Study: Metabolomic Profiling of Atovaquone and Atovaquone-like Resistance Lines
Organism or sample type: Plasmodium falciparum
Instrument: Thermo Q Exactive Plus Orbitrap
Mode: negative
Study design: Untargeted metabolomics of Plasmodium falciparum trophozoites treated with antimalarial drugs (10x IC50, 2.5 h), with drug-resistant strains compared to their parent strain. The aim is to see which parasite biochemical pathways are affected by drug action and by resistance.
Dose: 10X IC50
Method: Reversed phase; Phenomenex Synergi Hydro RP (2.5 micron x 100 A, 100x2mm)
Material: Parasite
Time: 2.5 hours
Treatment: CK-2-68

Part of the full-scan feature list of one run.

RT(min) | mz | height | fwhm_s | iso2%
20.88 | 388.268 | 4.1e5 | 8 | 36
20.88 | 567.486 | 2.8e5 | 5 | 7
20.88 | 339.302 | 1.1e5 | 8 | -
20.90 | 653.302 | 4.4e5 | 6 | 8
20.90 | 355.297 | 2.3e5 | 11 | -
20.91 | 397.308 | 3.1e5 | 8 | -
20.93 | 269.213 | 1.1e5 | 7 | -
20.95 | 519.400 | 7.0e5 | 5 | 4
20.95 | 518.403 | 3.6e5 | 4 | -
20.95 | 331.174 | 2.0e5 | 11 | 26
20.95 | 432.385 | 1.2e5 | 6 | -
20.95 | 495.379 | 1.1e5 | 6 | -
20.96 | 475.393 | 3.3e5 | 7 | 19
20.96 | 270.208 | 1.8e5 | 6 | -
20.96 | 484.376 | 9.1e4 | 7 | -
20.98 | 317.251 | 2.4e5 | 10 | 7
20.98 | 575.462 | 1.4e5 | 9 | -
20.98 | 337.237 | 1.0e5 | 9 | -
21.01 | 442.083 | 1.7e5 | 6 | 31
21.01 | 531.455 | 1.3e5 | 11 | -
21.01 | 369.276 | 1.2e5 | 8 | -
21.01 | 844.949 | 9.9e4 | 6 | -
21.02 | 376.263 | 1.4e5 | 6 | 33
21.03 | 299.234 | 1.6e5 | 7 | -
21.03 | 493.329 | 9.2e4 | 6 | -
21.04 | 443.386 | 4.0e5 | 8 | 3
21.04 | 271.228 | 9.4e4 | 7 | -
21.05 | 469.366 | 1.3e5 | 16 | -
21.08 | 676.191 | 2.4e5 | 17 | -
21.08 | 672.189 | 1.6e5 | 16 | -
21.08 | 433.309 | 1.4e5 | 6 | 10
21.08 | 634.170 | 1.3e5 | 20 | -
21.09 | 371.292 | 6.3e5 | 6 | 3
21.09 | 334.241 | 1.8e5 | 7 | 14
21.10 | 378.248 | 2.2e5 | 6 | -
21.10 | 377.252 | 1.1e5 | 6 | 33
21.11 | 632.174 | 5.8e5 | 14 | 5
21.11 | 337.206 | 1.9e5 | 6 | -
21.11 | 528.475 | 1.4e5 | 8 | -
21.11 | 644.194 | 1.0e5 | 14 | -
